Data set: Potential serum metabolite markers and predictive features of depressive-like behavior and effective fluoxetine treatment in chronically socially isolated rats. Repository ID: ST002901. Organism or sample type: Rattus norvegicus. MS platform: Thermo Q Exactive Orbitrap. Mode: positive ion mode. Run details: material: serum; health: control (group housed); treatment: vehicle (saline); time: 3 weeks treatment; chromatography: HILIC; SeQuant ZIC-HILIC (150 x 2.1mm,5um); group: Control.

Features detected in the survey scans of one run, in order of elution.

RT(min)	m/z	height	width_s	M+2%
0.11	64.016	2.2e5	24	-
0.22	61.040	7.8e5	21	-
0.22	60.081	2.5e4	31	-
0.28	83.055	6.6e4	21	-
0.28	81.047	4.1e4	42	-
0.34	83.057	1.7e5	21	-
0.46	130.086	2.6e5	39	-
0.63	84.057	3.9e5	18	-
0.63	105.042	2.9e5	48	-
0.87	896.767	1.2e5	23	-
0.92	706.610	1.5e6	10	-
0.92	319.226	1.4e6	10	-
0.92	317.210	1.4e6	10	-
0.92	335.220	1.2e6	10	-
0.92	119.085	7.5e5	13	-
0.92	165.091	7.4e5	17	-
0.92	117.070	7.3e5	10	-
0.92	351.215	6.9e5	10	-
0.92	299.199	6.7e5	10	-
0.92	315.194	6.6e5	10	-
0.92	105.070	5.3e5	17	-
0.92	133.101	4.7e5	10	-
0.92	152.070	4.7e5	17	-
0.92	115.054	4.6e5	10	-
0.92	121.101	4.6e5	13	-
0.92	233.153	4.3e5	10	-
0.92	193.158	4.0e5	13	-
0.92	129.069	3.6e5	10	-
0.92	123.116	3.2e5	13	-
0.92	109.101	3.1e5	10	-
0.92	132.080	2.8e5	10	-
0.92	282.278	2.4e5	20	-
0.92	135.080	2.2e5	13	-
0.92	137.096	2.1e5	17	-
0.92	846.750	2.0e5	17	-
0.92	200.164	1.4e5	20	-
0.98	252.078	5.3e5	10	-
0.98	123.080	3.1e5	17	-
0.98	194.117	2.3e5	20	-
0.98	139.075	1.7e5	20	-
